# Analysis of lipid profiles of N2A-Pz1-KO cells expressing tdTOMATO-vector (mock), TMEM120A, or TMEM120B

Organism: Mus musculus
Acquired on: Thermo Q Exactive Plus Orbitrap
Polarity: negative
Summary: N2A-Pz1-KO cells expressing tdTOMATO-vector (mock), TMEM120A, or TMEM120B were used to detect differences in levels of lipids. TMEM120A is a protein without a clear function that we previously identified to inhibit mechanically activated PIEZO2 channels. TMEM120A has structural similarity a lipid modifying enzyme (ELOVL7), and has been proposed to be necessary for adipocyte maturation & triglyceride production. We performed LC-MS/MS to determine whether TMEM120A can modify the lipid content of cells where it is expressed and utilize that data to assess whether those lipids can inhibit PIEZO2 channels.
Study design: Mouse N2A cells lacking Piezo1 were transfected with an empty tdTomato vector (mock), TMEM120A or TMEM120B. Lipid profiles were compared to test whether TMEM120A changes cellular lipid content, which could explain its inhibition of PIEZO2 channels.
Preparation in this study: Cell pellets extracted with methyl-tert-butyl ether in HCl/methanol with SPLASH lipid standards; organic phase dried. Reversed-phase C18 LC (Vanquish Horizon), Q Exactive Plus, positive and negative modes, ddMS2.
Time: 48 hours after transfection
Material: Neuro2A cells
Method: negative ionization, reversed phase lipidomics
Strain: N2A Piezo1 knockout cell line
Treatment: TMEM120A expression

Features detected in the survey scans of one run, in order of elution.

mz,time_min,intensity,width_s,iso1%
312.298,13.89,8.5e4,7,-
596.544,13.90,2.7e5,11,-
878.630,13.90,2.0e5,19,-
835.533,13.90,1.5e5,9,-
848.546,13.91,3.7e5,10,-
620.429,13.91,1.2e5,5,-
860.603,13.92,2.3e5,7,56
775.569,13.92,1.1e5,5,-
647.465,13.92,1.1e5,12,-
204.940,13.92,8.9e4,4,-
217.003,13.92,8.3e4,3,-
714.545,13.92,3.3e5,10,-
663.629,13.92,2.6e5,10,57
739.548,13.92,1.8e5,11,-
755.561,13.92,1.4e5,7,-
874.560,13.92,9.8e4,12,-
831.613,13.93,3.4e5,12,-
571.497,13.93,1.7e5,10,-
765.865,13.93,8.5e4,3,-
325.311,13.93,7.8e4,6,-
780.571,13.94,2.5e5,8,79
678.536,13.94,1.7e5,7,-
773.535,13.94,1.5e5,15,-
309.280,13.94,1.3e5,6,-
715.548,13.95,2.0e5,8,-
832.324,13.95,1.6e5,7,-
257.239,13.95,1.1e5,6,-
755.545,13.96,4.0e5,9,-
849.549,13.96,2.2e5,11,-
811.622,13.96,1.2e5,12,-
888.571,13.96,1.2e5,2,-
796.567,13.96,1.0e5,12,-
243.160,13.96,8.1e4,7,-
738.545,13.97,3.5e5,5,-
816.614,13.97,3.3e5,15,41
1114.524,13.97,2.9e5,6,58
529.447,13.97,2.7e5,9,42
905.292,13.97,2.0e5,6,-
731.563,13.97,1.4e5,14,-
917.416,13.97,1.3e5,10,-
764.563,13.97,1.2e5,7,-
886.556,13.97,1.1e5,8,-
211.097,13.97,9.1e4,15,-
866.631,13.98,3.8e5,10,-
1142.555,13.98,2.9e5,5,-
781.560,13.98,2.3e5,5,-
560.501,13.98,1.6e5,5,-
421.405,13.98,1.4e5,10,-
621.474,13.98,1.3e5,9,-
598.516,13.98,1.3e5,8,-
293.175,13.98,1.1e5,16,-
962.672,13.98,1.1e5,5,-
795.566,13.98,3.3e5,9,-
807.589,13.98,3.2e5,9,-
757.561,13.98,3.1e5,13,-
857.631,13.98,1.7e5,6,-
879.634,13.98,1.5e5,9,-
808.627,13.98,1.4e5,11,-
882.625,13.98,1.3e5,7,82
623.489,13.98,1.3e5,12,-
204.036,13.98,9.4e4,9,-
465.307,13.98,9.2e4,9,-
454.296,13.98,7.9e4,7,-
814.643,13.99,2.8e5,10,-
791.564,13.99,2.0e5,9,-
499.363,13.99,1.4e5,11,-
913.637,13.99,1.4e5,5,-
645.557,13.99,1.2e5,10,-
561.494,13.99,9.0e4,11,-
952.629,13.99,9.0e4,6,-
559.497,14.00,3.4e5,11,-
1143.558,14.00,1.2e5,9,-
892.646,14.00,1.2e5,15,-
922.315,14.00,1.1e5,7,-
858.285,14.00,9.6e4,11,-
775.570,14.00,8.9e4,3,-
747.556,14.00,7.7e4,4,-
833.638,14.01,2.4e5,9,-
633.619,14.01,2.4e5,5,-
867.634,14.01,2.1e5,9,-
902.613,14.01,2.0e5,12,-
586.516,14.01,1.8e5,11,60
1112.959,14.01,1.6e5,7,-
436.424,14.01,1.3e5,14,-
595.387,14.01,1.2e5,3,-
509.457,14.01,1.1e5,13,-
463.346,14.01,8.5e4,8,-
215.092,14.01,8.0e4,7,-
367.580,14.01,7.0e4,6,-
449.361,14.02,3.9e5,9,35
912.633,14.02,1.9e5,11,-
527.446,14.02,1.8e5,9,-
784.549,14.02,1.7e5,10,69
403.334,14.02,1.1e5,9,-
780.556,14.03,3.5e5,12,-
605.478,14.03,2.5e5,11,-
649.504,14.03,1.8e5,2,-
802.562,14.03,1.5e5,6,-
782.566,14.03,1.4e5,6,-
815.646,14.03,1.3e5,9,-
569.526,14.03,8.1e4,5,-
515.471,14.03,6.6e4,5,-
297.280,14.03,6.5e4,13,-
367.133,14.03,6.5e4,9,-
427.379,14.04,3.0e5,9,-
472.386,14.04,1.9e5,8,-
528.450,14.04,1.1e5,8,-
891.888,14.04,9.1e4,3,-
735.724,14.04,8.4e4,4,-
317.250,14.04,7.8e4,3,-
473.382,14.04,3.1e5,8,34
920.640,14.04,2.2e5,11,-
430.379,14.04,1.5e5,4,-
257.240,14.04,1.3e5,6,-
845.669,14.04,1.2e5,10,-
758.562,14.04,9.8e4,11,-
861.553,14.04,9.6e4,15,-
825.580,14.04,9.2e4,4,-
818.573,14.05,3.1e5,15,69
1113.962,14.05,1.0e5,7,-
1126.656,14.05,9.9e4,8,-
634.622,14.05,9.6e4,14,-
883.678,14.05,8.5e4,5,-
767.600,14.05,8.4e4,4,-
788.977,14.05,6.4e4,3,-
765.566,14.05,5.2e4,3,-
429.375,14.06,2.9e5,8,-
792.614,14.06,2.1e5,21,72
930.634,14.06,1.8e5,17,-
910.647,14.06,1.5e5,12,-
689.550,14.06,1.2e5,12,-
946.337,14.06,1.1e5,4,-
837.552,14.06,8.3e4,10,-
624.018,14.06,7.3e4,4,-
542.489,14.06,6.8e4,12,-
891.598,14.06,6.6e4,5,-
660.550,14.07,1.3e5,13,-
431.371,14.07,1.2e5,3,-
233.103,14.07,6.4e4,5,-
453.395,14.07,6.1e4,7,-
455.391,14.07,6.0e4,4,-
435.420,14.08,3.2e5,15,-
772.570,14.08,2.4e5,2,-
250.976,14.08,2.3e5,169,-
438.439,14.08,1.7e5,17,-
541.521,14.08,1.4e5,9,-
564.536,14.08,9.4e4,7,-
898.298,14.08,8.8e4,6,-
932.903,14.08,6.5e4,4,-
845.841,14.08,6.4e4,11,-
467.303,14.08,5.4e4,5,-
445.370,14.08,5.0e4,4,-
1154.968,14.09,2.1e5,7,66
651.912,14.09,9.1e4,52,-
754.622,14.09,7.7e4,2,-
879.655,14.09,7.5e4,8,-
667.515,14.09,7.2e4,5,-
467.410,14.09,6.8e4,4,-
840.661,14.10,1.1e5,11,-
241.144,14.10,9.5e4,8,-
291.989,14.10,6.7e4,6,-
661.439,14.10,6.6e4,6,-
432.867,14.10,6.5e4,3,-
881.650,14.11,1.5e5,10,-
686.574,14.11,1.2e5,5,52
815.565,14.11,8.1e4,5,-
267.160,14.11,7.1e4,6,-
413.363,14.11,6.9e4,7,-
428.380,14.11,6.9e4,11,-
540.518,14.11,3.7e5,11,-
473.282,14.11,2.4e5,11,-
850.561,14.11,1.3e5,13,65
773.590,14.11,1.2e5,10,-
575.444,14.11,1.1e5,3,-
757.577,14.11,7.3e4,13,-
888.573,14.11,6.5e4,13,-
629.538,14.11,5.3e4,5,-
523.509,14.11,4.9e4,7,-
740.561,14.12,1.6e5,12,53
921.644,14.12,1.2e5,17,-
1082.321,14.12,1.1e5,13,-
556.539,14.12,4.8e4,6,-
823.584,14.13,2.6e5,15,-
850.604,14.13,2.1e5,15,37
601.516,14.13,1.9e5,11,-
822.296,14.13,1.2e5,7,71
849.317,14.13,9.8e4,6,-
882.626,14.13,9.6e4,6,-
866.675,14.13,7.7e4,9,-
279.163,14.13,7.0e4,9,-
603.513,14.13,6.9e4,8,-
463.452,14.13,6.6e4,4,-
799.593,14.13,6.3e4,6,-
659.546,14.14,3.0e5,11,-
1004.283,14.14,1.4e5,10,-
419.389,14.14,1.3e5,10,-
723.009,14.14,8.1e4,12,-
885.645,14.14,6.6e4,3,-
474.286,14.14,6.4e4,10,-
601.495,14.14,6.0e4,4,-
